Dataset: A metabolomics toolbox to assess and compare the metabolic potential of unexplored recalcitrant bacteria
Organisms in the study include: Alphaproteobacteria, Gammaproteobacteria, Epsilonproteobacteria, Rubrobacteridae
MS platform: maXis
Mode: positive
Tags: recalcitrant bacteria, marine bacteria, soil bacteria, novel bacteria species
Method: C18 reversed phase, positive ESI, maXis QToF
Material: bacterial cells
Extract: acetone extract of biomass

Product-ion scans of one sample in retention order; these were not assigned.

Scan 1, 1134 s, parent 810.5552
#mass/charge | INTENSITY
84.0808 | 102
120.9663 | 178
182.0578 | 53
204.0400 | 458
262.0819 | 165
571.4686 | 86
575.5035 | 54
669.4456 | 175
670.4479 | 79
752.5190 | 1000
753.5223 | 483
754.5259 | 112
792.5501 | 70
810.5610 | 63

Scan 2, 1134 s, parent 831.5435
#mass/charge | INTENSITY
84.0809 | 28
124.9383 | 55
208.0116 | 38
266.0540 | 39
765.4657 | 67
774.5002 | 393
775.5072 | 166
776.5073 | 28
831.5445 | 1000

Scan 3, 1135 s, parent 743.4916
#mass/charge | INTENSITY
195.0033 | 685
549.4877 | 42
550.4914 | 22
571.4691 | 33
575.5035 | 56
743.4905 | 1000

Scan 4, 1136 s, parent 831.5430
#mass/charge | INTENSITY
124.9375 | 18
208.0109 | 15
765.4630 | 18
766.4692 | 9
774.5015 | 108
775.5045 | 53
831.5435 | 1000

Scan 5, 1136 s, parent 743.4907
#mass/charge | INTENSITY
195.0032 | 334
196.0072 | 12
549.4867 | 19
550.4889 | 11
571.4707 | 12
575.5031 | 30
743.4907 | 1000

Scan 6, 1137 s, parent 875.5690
#mass/charge | INTENSITY
595.3299 | 11
875.5696 | 1000

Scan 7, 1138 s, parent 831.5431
#mass/charge | INTENSITY
84.0807 | 15
124.9378 | 29
208.0107 | 15
765.4661 | 18
774.5009 | 135
775.5037 | 66
776.5071 | 13
831.5437 | 1000

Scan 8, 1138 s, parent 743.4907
#mass/charge | INTENSITY
81.0695 | 14
195.0028 | 438
196.0070 | 16
549.4899 | 30
571.4704 | 21
575.5030 | 37
743.4903 | 1000

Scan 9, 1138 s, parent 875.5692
#mass/charge | INTENSITY
875.5696 | 1000

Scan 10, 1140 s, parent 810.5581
#mass/charge | INTENSITY
84.0807 | 145
120.9663 | 146
182.0575 | 57
204.0397 | 433
240.0997 | 60
262.0819 | 131
571.4703 | 91
575.5023 | 80
669.4465 | 184
670.4500 | 70
752.5199 | 1000
753.5236 | 452
754.5252 | 101
792.5509 | 69

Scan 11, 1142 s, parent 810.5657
#mass/charge | INTENSITY
84.0808 | 134
120.9662 | 126
182.0584 | 73
204.0398 | 395
240.0997 | 70
262.0825 | 148
571.4685 | 83
575.5032 | 76
669.4467 | 148
670.4501 | 54
752.5204 | 1000
753.5233 | 446
754.5279 | 104
792.5524 | 84

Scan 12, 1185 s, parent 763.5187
#mass/charge | INTENSITY
198.9749 | 11
507.2785 | 7
763.5181 | 1000

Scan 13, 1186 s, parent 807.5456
#mass/charge | INTENSITY
204.0406 | 10
551.3035 | 6
752.5200 | 27
753.5219 | 7
807.5439 | 1000

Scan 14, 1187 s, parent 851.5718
#mass/charge | INTENSITY
595.3311 | 10
851.5707 | 1000

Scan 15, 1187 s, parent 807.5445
#mass/charge | INTENSITY
204.0410 | 11
551.3035 | 7
752.5215 | 28
753.5255 | 7
807.5460 | 1000

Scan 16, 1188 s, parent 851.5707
#mass/charge | INTENSITY
595.3306 | 8
851.5710 | 1000

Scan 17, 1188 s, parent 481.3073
#mass/charge | INTENSITY
283.2634 | 31
284.2645 | 6
479.7939 | 6
481.3063 | 1000

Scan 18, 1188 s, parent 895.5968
#mass/charge | INTENSITY
639.3553 | 14
895.5967 | 1000

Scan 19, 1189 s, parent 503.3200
#mass/charge | INTENSITY
283.2632 | 34
284.2681 | 10
501.3036 | 6
501.3765 | 8
503.3196 | 1000

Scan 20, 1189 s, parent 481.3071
#mass/charge | INTENSITY
283.2643 | 25
284.2670 | 12
481.3070 | 1000

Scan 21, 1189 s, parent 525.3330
#mass/charge | INTENSITY
283.2645 | 35
523.3187 | 9
525.3332 | 1000

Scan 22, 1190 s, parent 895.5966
#mass/charge | INTENSITY
639.3568 | 9
895.5983 | 1000

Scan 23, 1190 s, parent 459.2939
#mass/charge | INTENSITY
283.2642 | 32
457.3514 | 26
459.2938 | 1000

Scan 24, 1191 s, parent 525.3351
#mass/charge | INTENSITY
283.2645 | 33
284.2663 | 11
525.3331 | 1000

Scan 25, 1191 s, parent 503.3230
#mass/charge | INTENSITY
283.2640 | 33
501.3750 | 15
503.3195 | 1000

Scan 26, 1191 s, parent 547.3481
#mass/charge | INTENSITY
283.2633 | 36
547.3464 | 1000

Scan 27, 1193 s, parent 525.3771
#mass/charge | INTENSITY
283.2623 | 6
525.3770 | 1000

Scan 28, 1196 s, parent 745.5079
#mass/charge | INTENSITY
195.0034 | 25
463.2510 | 5
575.5038 | 8
745.5084 | 1000

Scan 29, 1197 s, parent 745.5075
#mass/charge | INTENSITY
195.0035 | 21
463.2514 | 6
575.5029 | 6
745.5067 | 1000

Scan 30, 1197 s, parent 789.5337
#mass/charge | INTENSITY
182.0577 | 11
240.1000 | 13
507.2783 | 7
549.4879 | 10
789.5336 | 1000

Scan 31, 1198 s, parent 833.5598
#mass/charge | INTENSITY
204.0397 | 6
551.3030 | 9
623.3240 | 6
778.5345 | 21
779.5388 | 5
833.5589 | 1000

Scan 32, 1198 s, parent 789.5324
#mass/charge | INTENSITY
182.0585 | 13
240.1002 | 11
507.2779 | 8
549.4882 | 10
579.3000 | 5
789.5337 | 1000

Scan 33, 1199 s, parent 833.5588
#mass/charge | INTENSITY
204.0400 | 7
551.3042 | 11
623.3259 | 7
778.5366 | 22
779.5402 | 6
833.5613 | 1000

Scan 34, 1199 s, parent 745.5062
#mass/charge | INTENSITY
195.0033 | 21
463.2520 | 6
575.5038 | 8
745.5076 | 1000

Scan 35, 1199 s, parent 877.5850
#mass/charge | INTENSITY
595.3299 | 13
667.3515 | 7
877.5859 | 1000

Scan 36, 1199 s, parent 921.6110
#mass/charge | INTENSITY
639.3572 | 14
640.3605 | 6
711.3783 | 7
921.6131 | 1000

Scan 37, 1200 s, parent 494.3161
#mass/charge | INTENSITY
89.0601 | 10
133.0866 | 12
309.2800 | 37
310.2825 | 9
494.3144 | 1000

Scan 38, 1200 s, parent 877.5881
#mass/charge | INTENSITY
595.3306 | 13
667.3522 | 7
877.5869 | 1000

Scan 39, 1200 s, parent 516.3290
#mass/charge | INTENSITY
89.0602 | 6
309.2798 | 33
310.2838 | 11
516.3278 | 1000

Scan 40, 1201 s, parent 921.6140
#mass/charge | INTENSITY
639.3575 | 16
711.3773 | 7
921.6132 | 1000

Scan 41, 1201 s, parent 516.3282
#mass/charge | INTENSITY
89.0602 | 5
133.0865 | 5
309.2800 | 45
310.2829 | 11
516.3274 | 1000

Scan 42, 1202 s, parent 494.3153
#mass/charge | INTENSITY
89.0600 | 8
133.0859 | 8
309.2797 | 30
310.2827 | 7
494.3145 | 1000

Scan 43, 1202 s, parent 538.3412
#mass/charge | INTENSITY
309.2797 | 40
310.2826 | 8
538.3407 | 1000

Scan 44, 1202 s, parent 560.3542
#mass/charge | INTENSITY
89.0599 | 7
309.2794 | 41
310.2836 | 10
494.3142 | 6
560.3536 | 1000

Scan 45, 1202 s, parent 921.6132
#mass/charge | INTENSITY
639.3553 | 12
711.3787 | 7
921.6122 | 1000

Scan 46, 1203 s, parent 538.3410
#mass/charge | INTENSITY
89.0600 | 8
133.0861 | 6
309.2797 | 47
310.2834 | 12
538.3406 | 1000

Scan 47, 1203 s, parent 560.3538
#mass/charge | INTENSITY
309.2797 | 35
310.2834 | 7
560.3536 | 1000

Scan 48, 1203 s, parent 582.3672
#mass/charge | INTENSITY
89.0595 | 7
309.2799 | 37
310.2814 | 9
516.3275 | 12
516.8284 | 6
582.3667 | 1000

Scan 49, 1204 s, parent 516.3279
#mass/charge | INTENSITY
89.0594 | 6
133.0853 | 7
309.2801 | 31
310.2826 | 11
516.3277 | 1000

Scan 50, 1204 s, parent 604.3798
#mass/charge | INTENSITY
309.2785 | 25
538.3416 | 26
538.8414 | 19
604.3795 | 1000

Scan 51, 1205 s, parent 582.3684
#mass/charge | INTENSITY
309.2793 | 34
516.3285 | 13
516.8284 | 7
582.3677 | 1000

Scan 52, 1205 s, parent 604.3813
#mass/charge | INTENSITY
309.2784 | 27
538.3409 | 27
538.8428 | 15
604.3798 | 1000

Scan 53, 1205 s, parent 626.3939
#mass/charge | INTENSITY
309.2801 | 29
560.3547 | 34
560.8559 | 36
626.3938 | 1000

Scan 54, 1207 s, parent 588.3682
#mass/charge | INTENSITY
283.2639 | 32
588.3668 | 1000

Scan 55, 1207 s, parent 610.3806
#mass/charge | INTENSITY
283.2642 | 53
577.3423 | 24
610.3807 | 1000

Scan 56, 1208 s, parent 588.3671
#mass/charge | INTENSITY
283.2631 | 18
555.3325 | 18
588.3667 | 1000

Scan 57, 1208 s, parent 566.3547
#mass/charge | INTENSITY
90.9769 | 57
226.9515 | 87
283.2625 | 26
362.9274 | 17
566.3535 | 1000

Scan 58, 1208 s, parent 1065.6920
#mass/charge | INTENSITY
791.4827 | 23
809.4534 | 31
877.5914 | 28
1065.6915 | 1000

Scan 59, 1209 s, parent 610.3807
#mass/charge | INTENSITY
283.2654 | 34
610.3802 | 1000

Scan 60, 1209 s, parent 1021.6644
#mass/charge | INTENSITY
765.4241 | 17
833.5623 | 16
1021.6656 | 1000
